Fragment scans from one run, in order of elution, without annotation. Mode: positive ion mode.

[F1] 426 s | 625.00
strong (>30%): 240.2328 421.3469 439.3576
medium (5-30%): 95.0860 112.1128 230.1182 241.2361 252.1753 254.1915 266.1905 268.2067 270.2223 272.2374 284.2376 286.2534 298.2539 422.3497 435.1743 440.3611 490.2332 491.2390 529.2056 587.2834 597.3785 598.3823 615.3894 616.3931
weak (<5%): 109.1013 119.0862 135.0809 274.2535 280.2063 282.2213 441.3663 490.7336 579.3675

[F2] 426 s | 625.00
strong (>30%): 240.2329 421.3470 439.3575 440.3613 597.3789
medium (5-30%): 91.0545 95.0858 109.1018 112.1124 222.1283 230.1180 241.2363 252.1757 254.1907 266.1906 268.2068 270.2227 272.2379 275.1638 282.2226 284.2379 286.2538 298.2536 403.3355 422.3505 435.1751 441.3654 490.2333 490.7355 491.2411 529.2057 579.3693 587.2839 598.3831 615.3893 616.3929

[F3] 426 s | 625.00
strong (>30%): 240.2326 421.3467 439.3572 440.3613 587.2830 597.3781
medium (5-30%): 91.0548 112.1124 135.0814 222.1283 254.1912 266.1899 268.2070 270.2223 272.2375 275.1626 282.2227 284.2375 286.2531 298.2536 309.1259 349.1980 422.3499 435.1747 441.3681 490.2318 491.2354 515.2269 529.2057 565.1913 579.3674 587.1727 588.2874 598.3817 615.3892 616.3911

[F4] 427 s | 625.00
strong (>30%): 222.1286 286.2534 421.3470 439.3575 440.3609 515.2260 565.1912 587.1731 587.2836 597.3780
medium (5-30%): 91.0544 112.1128 135.0808 240.2329 254.1912 266.1912 268.2068 270.2222 272.2375 275.1628 280.2073 282.2221 284.2377 298.2538 309.1294 335.1841 422.3497 435.1752 490.2337 516.2302 529.2064 566.1957 588.1765 588.2879 598.3809 615.3891

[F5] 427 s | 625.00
strong (>30%): 222.1280 284.2377 286.2537 421.3474 439.3572 515.2265 565.1910 587.1730 587.2836
medium (5-30%): 91.0545 112.1126 119.0862 135.0806 223.1328 236.1445 240.1754 240.2329 254.1908 266.1902 268.2070 270.2226 272.2373 275.1628 280.2065 298.2532 309.1300 335.1831 349.1978 435.1756 440.3600 516.2301 566.1942 588.1763 588.2869 597.3778 615.3898

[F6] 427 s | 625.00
strong (>30%): 222.1283 284.2376 286.2541 335.1837 515.2260 565.1917 587.1733 587.2838 588.1767
medium (5-30%): 91.0548 112.1125 135.0814 137.0605 201.0473 221.1196 223.1335 236.1436 240.1745 254.1911 258.2220 266.1910 268.2065 270.2218 272.2377 275.1625 280.2059 282.2225 287.2575 298.2533 309.1312 349.2000 421.3467 439.3568 516.2306 566.1948 588.2875

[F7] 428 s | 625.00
strong (>30%): 222.1280 284.2375 286.2536 335.1843 515.2266 565.1910 587.1735 587.2837 588.2875
medium (5-30%): 91.0545 112.1123 119.0858 123.0804 135.0807 137.0603 221.1199 223.1335 236.1432 240.1750 254.1913 258.2221 266.1901 268.2069 270.2221 272.2379 274.2545 275.1624 280.2060 282.2223 287.2562 288.2687 298.2533 491.2384 516.2297 566.1942 588.1765

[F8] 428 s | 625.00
strong (>30%): 222.1282 240.1751 284.2372 286.2533 335.1839 515.2266 565.1912 587.1726 587.2831
medium (5-30%): 91.0545 112.1126 123.0805 135.0818 137.0596 201.0472 221.1203 236.1434 254.1911 258.2229 266.1906 268.2069 270.2227 272.2380 274.2542 275.1629 279.0939 280.2059 282.2218 287.2567 288.2677 298.2527 349.1978 489.2243 491.2394 588.1759 588.2864

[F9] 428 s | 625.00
strong (>30%): 240.1751 272.2380 284.2383 286.2537 298.2537 587.2841 588.2877
medium (5-30%): 91.0544 112.1128 119.0856 123.0814 135.0812 201.0473 222.1283 236.1446 252.1751 254.1908 258.2220 266.1908 268.2065 270.2226 274.2549 275.1619 280.2063 282.2226 287.2575 288.2672 311.1466 335.1852 349.1992 489.2256 491.2362 515.2308 535.2895 565.1924 587.1739

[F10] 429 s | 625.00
strong (>30%): 240.1754 272.2379 284.2380 286.2537 298.2535 489.2227 587.2838
medium (5-30%): 91.0545 107.0858 112.1124 119.0860 123.0811 135.0809 201.0470 222.1283 236.1445 250.1584 252.1752 254.1918 266.1908 268.2069 270.2223 274.2545 275.1627 279.0944 280.2066 282.2224 287.2567 311.1475 335.1831 349.1984 359.2231 391.2105 405.2240 535.2873 588.2864

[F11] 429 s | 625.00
strong (>30%): 240.1757 272.2379 284.2377 286.2536 298.2532 587.2839
medium (5-30%): 84.9602 91.0546 107.0860 112.1125 119.0855 123.0804 135.0816 201.0475 222.1272 250.1601 252.1744 254.1920 266.1908 268.2066 270.2229 274.2528 275.1638 279.0950 280.2059 282.2213 287.2574 311.1479 347.1852 349.1981 391.2097 405.2243 417.2281 489.2237 535.2883 588.2867

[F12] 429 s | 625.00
strong (>30%): 240.1757 254.1920 284.2383 286.2531 298.2539 587.2842
medium (5-30%): 91.0545 107.0856 112.1129 119.0858 123.0808 135.0813 201.0470 250.1586 252.1748 266.1905 268.2067 270.2214 272.2379 274.2539 275.1620 279.0950 280.2066 282.2219 287.2576 296.2374 311.1494 347.1832 349.1965 391.2114 405.2236 417.2258 419.2404 475.2480 489.2225 535.2921

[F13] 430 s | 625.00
strong (>30%): 254.1920 272.2387 284.2372 286.2532 298.2534 587.2839
medium (5-30%): 84.9603 91.0542 112.1124 115.0551 119.0857 123.0809 135.0806 201.0476 240.1749 250.1580 252.1747 263.1629 266.1909 268.2060 270.2214 274.2533 275.1620 279.0954 280.2065 282.2219 287.2576 296.2375 296.3309 311.1472 351.2134 391.2110 405.2235 417.2281 535.2902 588.2886

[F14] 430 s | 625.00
strong (>30%): 254.1912 268.2065 272.2384 284.2378 286.2535 296.3316 298.2535 587.2843
medium (5-30%): 84.9601 91.0544 112.1129 119.0860 123.0808 135.0810 201.0476 240.1755 252.1755 263.1641 266.1900 270.2215 274.2540 275.1625 279.0944 280.2065 282.2219 287.2572 296.2376 297.3349 313.3584 347.1852 349.1989 405.2262 417.2263 439.3554 573.2322 588.2865

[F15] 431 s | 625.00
strong (>30%): 286.2534 296.3318
medium (5-30%): 72.0814 84.9598 91.0547 105.0702 112.1126 119.0860 123.0816 135.0813 201.0478 236.1439 252.1751 254.1904 263.1631 266.1902 268.2069 270.2220 272.2396 274.2540 275.1634 279.0944 280.2066 282.2218 284.2375 287.2567 296.2379 297.3345 298.2525 313.3588 405.2263 417.2252 439.3569 573.2321 587.2833 588.2884

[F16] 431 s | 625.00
strong (>30%): 286.2537 296.3319
medium (5-30%): 72.0811 91.0547 100.0764 112.1124 119.0859 123.0809 135.0809 201.0473 254.1907 263.1627 268.2068 270.2216 272.2437 274.2534 275.1622 279.0955 280.2069 282.2214 284.2377 287.2568 296.2376 297.3351 298.2534 311.1469 313.3577 347.3069 349.1977 405.2272 417.2264 503.3363 559.2527 573.2323 587.2833 588.2889

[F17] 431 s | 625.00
strong (>30%): 272.2495 286.2533 296.3319
medium (5-30%): 72.0810 91.0547 100.0759 112.1124 119.0857 123.0804 135.0805 201.0471 236.1433 254.1905 263.1628 266.1897 268.2067 270.2221 274.2540 275.1642 279.0939 280.2067 282.2219 284.2381 287.2572 296.2380 297.3359 298.2536 311.1473 313.3578 347.3068 417.2265 419.2394 559.2525 560.2574 573.2313 587.2836

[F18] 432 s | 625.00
strong (>30%): 100.0763 214.2536 272.2542 284.2383 286.2534 296.3315 298.2530 347.3062 559.2521
medium (5-30%): 91.0547 112.1125 123.0812 135.0810 201.0466 236.1430 254.1910 263.1624 266.1898 268.2059 270.2225 274.2534 275.1635 279.0943 280.2057 282.2217 287.2565 296.2377 297.3351 311.1474 313.3579 331.1523 349.1994 353.1602 417.2260 560.2551 573.2328

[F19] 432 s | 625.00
strong (>30%): 214.2538 272.2472 284.2381 286.2535 296.3323 298.2534 347.3066 559.2533
medium (5-30%): 91.0545 100.0760 105.0703 107.0858 112.1119 123.0813 133.1008 135.0812 201.0479 215.2572 252.1744 254.1911 263.1636 266.1905 268.2070 270.2215 274.2542 275.1624 279.0953 280.2065 282.2217 287.2571 296.2372 311.1472 313.3582 331.1529 349.1990 560.2569

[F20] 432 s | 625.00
strong (>30%): 214.2535 284.2377 286.2533 298.2531 559.2525
medium (5-30%): 91.0544 100.0762 105.0701 112.1128 119.0860 121.1016 123.0812 135.0810 201.0474 215.2569 252.1763 254.1908 266.1904 268.2058 270.2223 272.2392 274.2536 275.1625 279.0949 280.2062 282.2226 287.2560 296.2391 296.3320 331.1527 347.3072 349.2001 393.0866 405.2240 560.2560 590.2711

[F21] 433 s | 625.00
strong (>30%): 214.2534 286.2537 298.2532 559.2539
medium (5-30%): 91.0541 105.0705 107.0863 112.1129 119.0864 123.0808 135.0815 201.0468 215.2571 254.1912 256.2061 266.1903 268.2065 270.2223 272.2402 274.2538 275.1635 279.0946 280.2068 282.2230 284.2376 287.2569 296.2377 296.3309 299.2580 331.1524 333.1697 347.3066 349.1977 393.0865 405.2252 519.3098

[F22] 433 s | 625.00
strong (>30%): 214.2538 254.1908 284.2378 286.2535 298.2538 491.2379
medium (5-30%): 91.0550 105.0705 112.1125 119.0860 123.0812 135.0813 201.0480 215.2574 256.2070 266.1906 268.2069 270.2235 272.2382 274.2543 275.1630 279.0945 280.2067 282.2231 287.2576 299.2567 300.2686 331.1522 333.1689 373.1433 393.0868 423.3628 441.3728 492.2413 519.3137 559.2582

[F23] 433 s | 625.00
strong (>30%): 491.2371
medium (5-30%): 214.2535 237.1126 254.1904 284.2380 286.2534 298.2531 333.1686 423.3625 424.3655 441.3725 442.3760 492.2407 493.2468 599.3939
weak (<5%): 91.0546 105.0700 112.1123 119.0855 135.0803 159.0769 201.0472 209.1175 266.1907 268.2048 270.2216 272.2382 275.1641 280.2061 287.2564 293.1761 299.2562 300.2680 435.1736 600.3980 617.4033

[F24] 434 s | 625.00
strong (>30%): 237.1132 423.3627 441.3734 491.2371 599.3951
medium (5-30%): 159.0765 181.0571 203.1796 209.1181 214.2538 254.1910 284.2384 286.2537 293.1760 298.2538 333.1683 405.3530 424.3664 435.1749 442.3771 492.2393 507.2117 581.3839 600.3989 605.4410 617.4053 618.4099
weak (<5%): 109.1019 119.0862 163.0609 217.1955 238.1163 268.2080 305.0887 309.1194 323.0986

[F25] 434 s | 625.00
strong (>30%): 423.3625 441.3728 491.2370
medium (5-30%): 159.0766 181.0565 209.1178 237.1126 293.1752 333.1675 424.3656 435.1741 442.3765 492.2394 507.2106 599.3945 600.3976 617.4048
weak (<5%): 147.0664 163.0606 203.1797 217.1954 238.1161 254.1913 286.2534 298.2535 305.0872 309.1184 323.0976 405.3517 443.3802 451.2459 459.3833 493.2431 581.3840 605.4418 618.4080

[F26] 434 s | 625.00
strong (>30%): 491.2362
medium (5-30%): 159.0767 209.1179 237.1127 293.1753 423.3626 424.3660 435.1742 441.3731 442.3766 492.2400 599.3945 600.3981 617.4048
weak (<5%): 181.0561 203.1801 238.1164 286.2534 333.1680 405.3522 493.2424 507.2109 581.3840 605.4415 618.4088

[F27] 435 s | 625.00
strong (>30%): 491.2373
medium (5-30%): 159.0768 209.1179 237.1129 293.1753 423.3627 424.3661 435.1743 441.3733 442.3767 492.2414 599.3947
weak (<5%): 181.0561 238.1162 333.1680 405.3521 493.2433 507.2108 581.3840 600.3984 617.4053

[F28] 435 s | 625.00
strong (>30%): 491.2371
medium (5-30%): 209.1180 237.1129 423.3629 441.3734 442.3769 492.2404 599.3948
weak (<5%): 159.0767 181.0564 238.1165 293.1754 333.1679 424.3664 435.1746 493.2419 507.2114 600.3987 617.4053

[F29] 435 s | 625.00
strong (>30%): 491.2370
medium (5-30%): 237.1125 423.3624 441.3729 492.2408 599.3945
weak (<5%): 159.0768 181.0565 209.1178 293.1753 333.1678 424.3658 435.1741 442.3763 493.2430 507.2107 600.3982 617.4046

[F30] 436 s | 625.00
strong (>30%): 491.2369
medium (5-30%): 237.1127 423.3626 441.3731 492.2400 599.3945
weak (<5%): 159.0767 181.0569 209.1180 254.1910 293.1753 424.3659 435.1743 442.3766 493.2431 507.2105 600.3982 617.4052

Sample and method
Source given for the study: cover crops
Preparation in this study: Root exudates from hydroponic cultures; Acquity UPLC (T3 column) with Xevo G2-XS Q-TOF, positive mode, DIA acquisition.
Run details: material: root exudate; method: UPLC T3 column, positive mode, Q-TOF DIA; setting: hydroponic
Data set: CoverCrop RootExudates LCMS/MS DIA
